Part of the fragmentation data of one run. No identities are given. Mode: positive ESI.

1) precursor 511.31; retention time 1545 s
190.909 22
209.132 5
211.198 54
212.215 14
229.182 33
230.179 10
265.113 18
285.232 100
286.301 20
327.335 15
475.201 8
476.107 7
493.487 7

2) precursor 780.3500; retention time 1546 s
285.273 94
309.360 28
437.236 6
511.277 100
519.482 59
535.287 31
537.387 6
745.501 16
763.457 5

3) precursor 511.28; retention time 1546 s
190.976 12
209.134 11
211.071 52
229.230 43
265.088 16
285.327 100
327.364 12
475.349 6
493.281 7

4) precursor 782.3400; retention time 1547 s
285.216 84
286.259 18
309.274 13
311.319 29
437.194 6
511.284 100
512.293 27
513.295 6
519.498 18
520.458 20
521.467 41
535.271 10
536.270 10
537.298 27
539.502 9
745.604 6
746.650 6
765.501 7

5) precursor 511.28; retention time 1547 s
190.999 11
209.071 5
211.078 47
212.159 6
229.267 34
265.078 14
285.257 100
286.232 19
327.303 10
493.257 6

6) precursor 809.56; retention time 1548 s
555.297 100
556.267 58
557.266 11
558.223 4
579.363 7
580.256 17
581.296 47
582.404 9

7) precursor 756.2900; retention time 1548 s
285.228 79
303.215 4
313.366 5
437.187 8
483.360 6
495.494 93
511.277 100
512.955 13
721.331 8

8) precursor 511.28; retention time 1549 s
191.041 15
211.156 50
229.172 52
264.970 12
285.250 100
327.296 11

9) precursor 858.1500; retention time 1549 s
601.262 8
602.279 8
628.567 4
629.529 8
630.420 4
810.451 41
811.463 78
812.466 43
813.495 7
823.380 100

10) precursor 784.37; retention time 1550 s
285.239 81
286.264 22
287.298 6
311.300 30
312.278 13
313.307 39
437.197 7
511.322 100
512.284 44
513.274 21
521.534 26
522.488 27
523.469 65
537.276 20
538.337 16
539.334 41
540.385 6
541.057 7

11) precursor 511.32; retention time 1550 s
191.057 15
211.096 52
212.266 6
229.196 35
230.230 7
265.108 14
285.232 100
286.287 19
327.213 10
475.300 5
493.356 7

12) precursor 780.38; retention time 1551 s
285.332 90
309.351 27
437.182 6
511.291 100
519.483 63
535.231 32
537.423 5
745.529 16
763.383 5

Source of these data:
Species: Prochlorococcus marinus
MS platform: LTQ XL
Preparation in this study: Total lipid extract of culture; LTQ XL mass spectrometry, positive ion mode.
Study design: Total lipid extract of a Prochlorococcus marinus MIT 9215 culture profiled for intact polar lipids in positive ion mode. Single run, no comparison groups.
Sample: material: culture cells; extract: total lipid extract; method: LTQ XL, positive mode; strain: MIT 9215
Dataset: Prochlorococcus marinus str. MIT 9215 TLE positive mode
Tags: Cyanobacteria, intact polar lipids, Prochlorococcus
